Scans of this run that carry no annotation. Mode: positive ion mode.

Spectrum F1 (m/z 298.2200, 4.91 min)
(159.0667, 550) (160.0697, 62) (172.0748, 181) (173.0831, 75) (184.0739, 496)
(185.0839, 107) (186.0876, 129) (198.0953, 55) (296.1940, 168) (298.2158, 999)

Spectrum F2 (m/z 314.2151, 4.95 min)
(146.0599, 79) (159.0668, 179) (174.0541, 70) (175.0610, 312) (176.0685, 53)
(184.0736, 102) (188.0683, 186) (198.0921, 69) (312.2281, 124) (314.2107, 999)

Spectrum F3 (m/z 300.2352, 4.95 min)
(159.0663, 278) (160.0696, 30) (172.0739, 153) (173.0807, 35) (184.0741, 211)
(185.0833, 123) (186.0900, 56) (198.0900, 33) (298.2163, 663) (300.2315, 999)

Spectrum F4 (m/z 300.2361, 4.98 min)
(159.0673, 345) (160.0726, 41) (172.0755, 145) (173.0810, 36) (184.0754, 163)
(185.0822, 96) (186.0906, 36) (198.0908, 31) (298.2168, 504) (300.2326, 999)

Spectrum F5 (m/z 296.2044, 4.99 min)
(159.0663, 507) (168.0800, 210) (172.0748, 224) (183.0689, 88) (184.0748, 999)
(185.0818, 592) (186.0887, 120) (198.0901, 89) (211.0974, 97) (296.2014, 122)

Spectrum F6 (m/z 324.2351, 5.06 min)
(159.0659, 537) (160.0751, 317) (172.0730, 999) (173.0815, 268) (184.0737, 449)
(197.0933, 141) (198.0845, 255) (199.0957, 299) (224.1088, 211) (226.1214, 145)

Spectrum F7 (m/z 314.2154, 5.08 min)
(146.0598, 145) (159.0658, 367) (172.0757, 125) (175.0622, 436) (176.0680, 135)
(184.0728, 172) (188.0678, 211) (198.0913, 136) (312.2233, 148) (314.2117, 999)

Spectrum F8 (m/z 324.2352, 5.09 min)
(159.0686, 419) (168.0760, 95) (172.0753, 574) (184.0741, 385) (185.0801, 106)
(186.0922, 182) (198.0908, 544) (203.1073, 89) (210.0909, 102) (324.2310, 999)

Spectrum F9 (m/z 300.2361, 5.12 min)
(159.0672, 274) (160.0721, 35) (172.0754, 125) (173.0812, 40) (184.0752, 183)
(185.0814, 92) (186.0887, 36) (198.0915, 20) (298.2169, 376) (300.2321, 999)

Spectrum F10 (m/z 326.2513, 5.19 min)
(159.0680, 115) (160.0744, 72) (172.0754, 298) (173.0792, 69) (184.0738, 128)
(186.0920, 73) (198.0915, 110) (199.0961, 52) (324.2299, 340) (326.2466, 999)

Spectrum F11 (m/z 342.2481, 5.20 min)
(159.0704, 263) (160.0705, 334) (172.0743, 531) (184.0750, 418) (188.0675, 372)
(196.0651, 247) (198.0857, 318) (252.1318, 255) (324.2282, 293) (340.2246, 999)

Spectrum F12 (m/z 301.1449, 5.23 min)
(159.0631, 400) (172.0778, 999) (173.0717, 295) (184.0716, 495) (185.1368, 285)
(186.0599, 542) (298.1346, 314) (298.2112, 790) (299.2174, 504) (299.3465, 247)

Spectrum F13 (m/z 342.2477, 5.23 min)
(158.0635, 305) (159.0685, 999) (172.0786, 606) (173.0847, 368) (175.0656, 397)
(184.0746, 430) (196.0701, 372) (200.1056, 251) (324.2313, 338) (340.2232, 635)

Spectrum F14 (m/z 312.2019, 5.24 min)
(146.0585, 723) (159.0645, 271) (170.0456, 197) (174.0520, 350) (175.0603, 448)
(176.0713, 231) (188.0696, 999) (199.0611, 369) (245.1027, 413) (312.2006, 571)

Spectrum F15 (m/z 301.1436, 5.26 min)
(132.0855, 326) (148.0724, 242) (159.0661, 999) (160.0807, 537) (172.0736, 820)
(185.0844, 337) (199.0582, 400) (200.0758, 253) (298.2205, 295) (299.2255, 242)

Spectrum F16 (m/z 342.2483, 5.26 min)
(146.0550, 208) (159.0687, 999) (172.0744, 949) (173.0766, 200) (176.0691, 329)
(185.0834, 395) (198.0914, 196) (200.1068, 250) (244.1278, 395) (340.2283, 391)

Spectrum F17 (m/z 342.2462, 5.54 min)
(146.0549, 119) (159.0675, 280) (172.0739, 215) (175.0640, 362) (176.0663, 190)
(177.0657, 116) (184.0741, 170) (186.0576, 113) (188.0693, 141) (342.2427, 999)

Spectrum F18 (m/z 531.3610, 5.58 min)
(93.0688, 106) (95.0834, 165) (119.0854, 115) (135.1166, 470) (137.1299, 289)
(153.1267, 999) (154.1300, 119) (161.1318, 606) (171.1374, 632) (179.1427, 303)

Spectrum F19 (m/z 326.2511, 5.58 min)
(147.0658, 172) (159.0693, 544) (172.0685, 544) (184.0744, 999) (185.0843, 566)
(186.0877, 472) (200.0668, 166) (212.1077, 161) (221.1039, 194) (255.1247, 200)

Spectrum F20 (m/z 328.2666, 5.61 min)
(159.0669, 191) (172.0722, 129) (184.0741, 163) (185.0827, 53) (186.0876, 73)
(198.0880, 60) (209.9686, 64) (214.0896, 92) (326.2470, 523) (328.2633, 999)

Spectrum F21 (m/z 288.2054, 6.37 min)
(147.0667, 206) (148.0718, 105) (174.0560, 151) (175.0606, 842) (176.0580, 280)
(186.0495, 695) (188.0684, 372) (202.0876, 206) (273.2056, 145) (286.1814, 999)

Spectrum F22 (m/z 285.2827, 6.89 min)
(104.0501, 141) (159.0687, 153) (172.0731, 333) (175.0629, 737) (176.0710, 251)
(186.0544, 999) (187.0605, 270) (188.0658, 282) (199.0617, 129) (202.0797, 364)

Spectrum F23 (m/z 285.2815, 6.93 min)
(146.0574, 150) (174.0564, 137) (175.0640, 438) (176.0641, 121) (186.0533, 999)
(188.0716, 271) (189.0694, 111) (201.0722, 116) (202.0820, 116) (214.0804, 100)

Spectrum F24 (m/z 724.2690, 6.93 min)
(359.0498, 68) (399.0739, 84) (415.1166, 81) (667.2002, 156) (683.2310, 999)
(684.2380, 396) (685.2300, 529) (685.4330, 206) (686.2286, 124) (686.4306, 99)

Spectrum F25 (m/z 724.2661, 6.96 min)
(223.0515, 76) (399.0760, 109) (493.1351, 104) (667.2062, 148) (683.2344, 999)
(684.2325, 368) (685.2299, 295) (685.4373, 159) (686.2355, 115) (721.3472, 79)

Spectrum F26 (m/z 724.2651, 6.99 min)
(359.0489, 100) (415.1063, 69) (417.1031, 60) (667.2026, 149) (668.2054, 54)
(683.2370, 999) (684.2416, 382) (685.2261, 326) (685.4408, 60) (686.2297, 112)

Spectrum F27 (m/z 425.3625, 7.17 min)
(122.8470, 101) (273.1902, 82) (313.0775, 63) (377.2906, 68) (383.3194, 85)
(392.3954, 52) (423.3244, 85) (425.3573, 999)

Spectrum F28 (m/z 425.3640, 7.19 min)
(152.1488, 22) (155.1433, 18) (212.0983, 21) (230.0256, 22) (324.3192, 23)
(349.2905, 21) (407.2895, 22) (422.3662, 21) (423.3225, 111) (425.3597, 999)

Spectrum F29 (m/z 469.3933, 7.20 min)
(169.0830, 45) (172.1148, 86) (173.1184, 45) (311.3011, 141) (328.3132, 163)
(329.3163, 56) (368.3529, 482) (369.3536, 52) (394.3864, 70) (469.3878, 999)

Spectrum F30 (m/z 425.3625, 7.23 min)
(118.8660, 36) (174.1253, 30) (407.2847, 47) (408.2791, 49) (415.8132, 34)
(423.3205, 999)

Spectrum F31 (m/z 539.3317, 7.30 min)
(218.0718, 116) (365.1686, 69) (385.1555, 78) (441.2084, 274) (442.2183, 63)
(497.2762, 999) (498.2840, 242) (500.2943, 57) (537.3886, 194) (539.3306, 131)

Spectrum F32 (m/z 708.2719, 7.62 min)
(299.0255, 84) (317.0382, 134) (333.0638, 154) (383.0821, 134) (433.1285, 92)
(651.2040, 196) (667.2399, 999) (668.2472, 209) (669.2354, 475) (670.2413, 146)

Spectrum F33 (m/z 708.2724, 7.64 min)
(260.1698, 108) (299.0287, 126) (315.0553, 134) (333.0569, 118) (383.0821, 148)
(651.2087, 175) (653.2099, 110) (667.2361, 999) (668.2462, 229) (669.2399, 368)

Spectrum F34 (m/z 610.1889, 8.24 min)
(149.0438, 188) (167.0506, 188) (266.9936, 192) (281.0513, 265) (285.0118, 734)
(286.0224, 200) (299.0586, 211) (300.0578, 242) (355.0654, 999) (357.0633, 580)

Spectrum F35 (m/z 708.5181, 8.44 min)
(383.1373, 193) (439.2003, 448) (495.2663, 999) (496.2675, 200) (551.3295, 926)
(552.3368, 427) (607.3976, 549) (608.3948, 339) (663.4559, 410) (664.4556, 424)

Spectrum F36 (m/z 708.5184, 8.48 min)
(439.2016, 370) (440.2037, 161) (495.2644, 910) (496.2711, 253) (551.3307, 509)
(552.3284, 250) (607.3872, 999) (608.3912, 210) (663.4510, 490) (664.4573, 147)

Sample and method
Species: Pseudomonas aeruginosa
Acquired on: microTOF LC
Sample: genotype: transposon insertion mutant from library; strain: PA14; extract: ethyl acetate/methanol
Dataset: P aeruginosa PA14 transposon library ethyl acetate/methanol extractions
